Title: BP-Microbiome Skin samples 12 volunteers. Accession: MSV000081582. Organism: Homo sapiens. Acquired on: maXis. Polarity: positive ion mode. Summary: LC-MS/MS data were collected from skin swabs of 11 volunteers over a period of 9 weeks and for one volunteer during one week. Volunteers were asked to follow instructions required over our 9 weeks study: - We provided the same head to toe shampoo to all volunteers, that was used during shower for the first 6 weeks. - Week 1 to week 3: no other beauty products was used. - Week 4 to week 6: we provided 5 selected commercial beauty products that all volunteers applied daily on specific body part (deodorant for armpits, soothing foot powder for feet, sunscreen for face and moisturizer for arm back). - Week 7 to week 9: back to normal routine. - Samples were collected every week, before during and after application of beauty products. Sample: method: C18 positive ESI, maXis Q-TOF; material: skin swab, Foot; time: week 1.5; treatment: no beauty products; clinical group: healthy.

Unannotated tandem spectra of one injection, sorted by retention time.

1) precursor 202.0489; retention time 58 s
mz,intensity
202.049,100
132.095,56
143.105,45
128.147,41
116.069,39
141.959,34
175.080,34
113.058,30
185.118,30
87.029,28
141.015,28
141.095,28
179.951,28
142.960,26
135.002,21
114.054,15
185.045,13

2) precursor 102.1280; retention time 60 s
mz,intensity
102.130,100
97.030,67
79.019,47

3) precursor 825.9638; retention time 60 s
mz,intensity
825.971,100
263.921,34
286.888,33
337.894,33
125.030,32
267.996,32
233.974,31
581.928,31
362.857,30
549.789,29
336.902,28
365.098,28
694.942,27
104.922,26
427.910,26
267.011,26
580.941,23
725.938,23

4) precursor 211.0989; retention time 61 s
mz,intensity
149.058,100
153.066,44
195.119,40
143.993,35
95.086,32
192.946,32
175.117,31
105.034,29
129.018,20

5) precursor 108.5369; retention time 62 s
mz,intensity
98.012,100
105.015,85
87.003,79
96.011,65

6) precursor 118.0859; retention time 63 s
mz,intensity
118.086,100
117.067,15
118.123,14
116.963,12

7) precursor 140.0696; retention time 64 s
mz,intensity
84.958,100
98.987,65
88.890,57
120.984,47
102.970,40
120.015,30

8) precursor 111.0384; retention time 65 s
mz,intensity
97.031,100
88.025,95
99.014,88
95.997,85
109.036,85
111.042,85
91.028,75
80.021,67
100.032,28
87.003,26
97.880,19

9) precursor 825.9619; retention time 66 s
mz,intensity
825.971,100
339.952,37
281.916,34
311.932,33
446.137,32
581.928,31
319.942,29
291.934,29
211.099,28
611.840,27
693.973,27
249.114,26
579.940,26
250.906,25
817.972,24
262.892,23
820.618,23
557.991,23

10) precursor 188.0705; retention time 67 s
mz,intensity
188.073,100
146.061,63
142.067,23
118.065,22
125.094,22
170.967,21
169.116,19
123.079,17
141.088,17
125.985,16
144.003,16
170.063,14
145.961,13
179.069,8
153.088,7
132.983,4

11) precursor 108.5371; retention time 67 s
mz,intensity
98.510,100
97.517,49
88.020,41

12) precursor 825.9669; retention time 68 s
mz,intensity
825.963,100
247.007,41
449.911,39
294.920,39
209.070,35
693.931,34
713.703,33
464.945,32
205.091,31
250.906,29
260.949,29
264.901,29
342.895,28
636.693,27
470.897,26
561.942,24
248.885,22
581.943,22

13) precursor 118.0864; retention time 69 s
mz,intensity
118.087,100
117.052,20
118.050,16
118.130,5

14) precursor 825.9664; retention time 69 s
mz,intensity
825.969,100
693.943,36
265.892,25
300.925,24
561.914,23
729.042,22
447.940,21
224.937,20
471.937,20
615.040,20
263.908,20
733.020,20
463.044,19
259.957,19
339.897,18
487.928,18
459.138,18
695.953,18

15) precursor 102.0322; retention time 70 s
mz,intensity
88.021,100
97.030,37
79.018,15

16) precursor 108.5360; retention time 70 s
mz,intensity
98.510,100

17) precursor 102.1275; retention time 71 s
mz,intensity
102.130,100
79.019,33
97.028,27
91.697,8

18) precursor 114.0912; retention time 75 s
mz,intensity
114.093,100
95.049,27
94.044,23
85.027,22

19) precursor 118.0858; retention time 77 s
mz,intensity
118.087,100
116.970,56
118.132,14
118.156,8

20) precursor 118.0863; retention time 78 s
mz,intensity
118.087,100
90.033,51

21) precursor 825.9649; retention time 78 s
mz,intensity
825.961,100
83.020,55
155.984,45
342.920,44
411.937,41
263.909,40
454.947,40
229.935,39
297.929,37
647.291,36
473.908,32
561.925,32
437.890,30
597.954,30
265.095,29
789.986,29
467.933,29
581.923,29

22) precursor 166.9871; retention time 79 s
mz,intensity
151.096,100
116.966,50
120.080,48
144.956,44
87.043,42
124.013,42
107.951,32
143.996,29

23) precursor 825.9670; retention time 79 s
mz,intensity
825.964,100
581.933,77
419.933,37
222.881,35
319.931,32
320.006,32
321.933,32
491.968,31
249.064,30
380.993,30
469.929,30
315.933,29
359.931,28
510.783,28
561.914,28
471.919,27
598.994,26
196.870,25

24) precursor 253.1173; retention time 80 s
mz,intensity
166.088,100
253.115,78
103.055,60
212.122,53
228.986,45
150.087,36
237.971,18

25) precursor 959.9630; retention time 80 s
mz,intensity
959.962,100
957.982,20
426.078,20
896.939,20
378.765,18
505.736,17
685.030,17
826.688,17
956.812,13
825.962,12
696.960,12
901.983,12
581.909,11
357.371,7
249.764,5
702.819,5

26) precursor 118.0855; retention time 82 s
mz,intensity
118.087,100

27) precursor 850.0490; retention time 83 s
mz,intensity
807.998,100
850.050,65
675.979,31
813.265,25
141.838,23
236.967,23
509.077,23
586.088,22
319.936,20
185.952,20
442.002,20
743.070,20
227.928,19
568.137,19
583.987,19
719.129,18
204.994,18
721.958,17

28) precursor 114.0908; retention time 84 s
mz,intensity
114.093,100
74.973,23

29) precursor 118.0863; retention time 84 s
mz,intensity
118.086,100
116.989,32

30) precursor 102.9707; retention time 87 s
mz,intensity
97.028,100
85.030,80

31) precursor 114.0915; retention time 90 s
mz,intensity
114.092,100
108.994,18

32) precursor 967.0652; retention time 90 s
mz,intensity
922.009,100
766.979,31
229.929,31
271.975,30
677.937,30
923.030,29
922.899,28
453.935,27
925.026,27
871.797,26
790.001,25
545.964,24
923.974,24
514.997,23
339.941,21
404.983,21
964.022,21
245.930,19

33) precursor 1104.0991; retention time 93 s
mz,intensity
183.100,100
184.097,23
311.037,20
184.062,19
943.991,16
262.093,15
185.078,15
249.067,15
873.088,15
997.226,15
860.948,14
872.031,11
229.103,11
695.943,9
997.860,9
437.903,6

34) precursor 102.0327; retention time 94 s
mz,intensity
88.022,100
79.019,80
97.028,80

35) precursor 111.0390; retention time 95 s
mz,intensity
90.007,100
108.015,96
99.013,93
97.026,63

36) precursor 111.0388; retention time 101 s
mz,intensity
99.011,100
87.004,77
90.090,39
96.009,32
105.105,12
105.138,9

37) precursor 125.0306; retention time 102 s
mz,intensity
125.031,100
107.069,96
107.087,75

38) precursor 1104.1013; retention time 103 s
mz,intensity
183.100,100
313.162,20
181.089,17
184.105,17
1057.925,15
814.921,14
155.146,13
441.296,13
185.132,12
944.982,12
815.120,12
589.076,11
615.952,11
823.838,10
944.006,10
975.288,10
1028.531,10
501.151,9

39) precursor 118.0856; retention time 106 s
mz,intensity
118.086,100
118.145,21
116.969,17
117.963,11

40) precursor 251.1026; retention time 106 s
mz,intensity
167.023,100
226.963,89
112.117,88
217.193,69
183.020,68
214.922,68
242.021,66
149.946,58
126.030,43

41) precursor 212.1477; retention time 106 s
mz,intensity
149.060,100
195.118,84
105.036,71
125.103,55
143.993,52
195.100,50
193.122,49
196.129,45
133.084,39
178.115,26
175.146,16

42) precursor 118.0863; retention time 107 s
mz,intensity
118.086,100
89.017,12

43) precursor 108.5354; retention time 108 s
mz,intensity
98.512,100
77.998,29
90.946,25
106.315,19
97.740,8

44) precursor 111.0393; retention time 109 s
mz,intensity
88.024,100
81.937,65
109.077,22

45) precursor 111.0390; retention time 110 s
mz,intensity
88.024,100
97.027,65
102.020,33
92.963,17
99.129,11
90.935,5

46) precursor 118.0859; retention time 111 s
mz,intensity
118.086,100
90.939,41

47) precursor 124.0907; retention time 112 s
mz,intensity
88.984,100
100.032,92
91.026,77
109.860,15

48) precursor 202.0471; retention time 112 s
mz,intensity
185.156,100
177.975,96
86.093,94
185.080,94
158.985,83
159.962,79
131.977,72
115.975,68

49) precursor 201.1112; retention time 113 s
mz,intensity
165.130,100
175.080,94
177.935,92
167.069,75
185.115,75
177.959,72
158.958,70
182.982,64
141.091,62
196.971,45

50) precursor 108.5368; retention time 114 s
mz,intensity
98.512,100
97.515,43
90.947,31
98.807,28
106.260,16

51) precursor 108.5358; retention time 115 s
mz,intensity
98.513,100
99.446,23
105.435,14

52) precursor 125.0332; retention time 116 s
mz,intensity
107.067,100
97.068,58
125.036,55
111.006,48
106.002,20

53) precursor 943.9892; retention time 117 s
mz,intensity
943.993,100
614.907,16
885.432,14
810.999,13
351.868,13
529.997,12
140.070,12
168.037,12
635.009,12
698.794,12
730.068,11
518.825,11
619.995,9
125.043,9
434.142,9
678.930,8
703.489,8
931.858,8

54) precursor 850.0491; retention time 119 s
mz,intensity
808.000,100
850.049,61
675.972,45
708.068,35
826.054,32
227.934,31
550.087,31
809.064,30
118.082,29
247.939,29
266.920,28
605.953,27
809.019,25
847.961,25
633.092,24
759.044,24
808.126,23
328.969,22

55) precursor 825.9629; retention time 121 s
mz,intensity
825.961,100
254.933,25
469.916,25
587.846,25
376.787,22
643.044,22
694.951,22
693.938,21
699.497,21
672.609,21
559.926,19
582.014,17
299.107,17
721.920,17
737.083,17
758.069,17
223.092,16
446.838,16

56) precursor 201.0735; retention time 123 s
mz,intensity
183.101,100
97.972,64
159.969,52
127.116,45
141.956,41
115.977,40
174.200,5

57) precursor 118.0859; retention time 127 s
mz,intensity
118.086,100
78.263,25

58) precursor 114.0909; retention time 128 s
mz,intensity
114.091,100
106.709,6

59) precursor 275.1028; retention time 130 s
mz,intensity
162.039,100
159.092,92
202.089,92
184.073,72
160.098,69
116.037,63
156.081,55
203.094,51
241.131,48
111.048,44
191.028,43
257.262,43
258.085,41
168.075,40
230.133,33
125.094,32
173.026,31
229.094,31

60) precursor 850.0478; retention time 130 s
mz,intensity
850.046,100
807.992,88
809.063,66
164.925,53
236.963,51
808.690,47
295.942,45
114.105,44
431.949,44
175.835,43
223.101,39
608.205,39
496.196,38
809.004,37
280.962,35
451.967,35
503.124,34
563.951,33
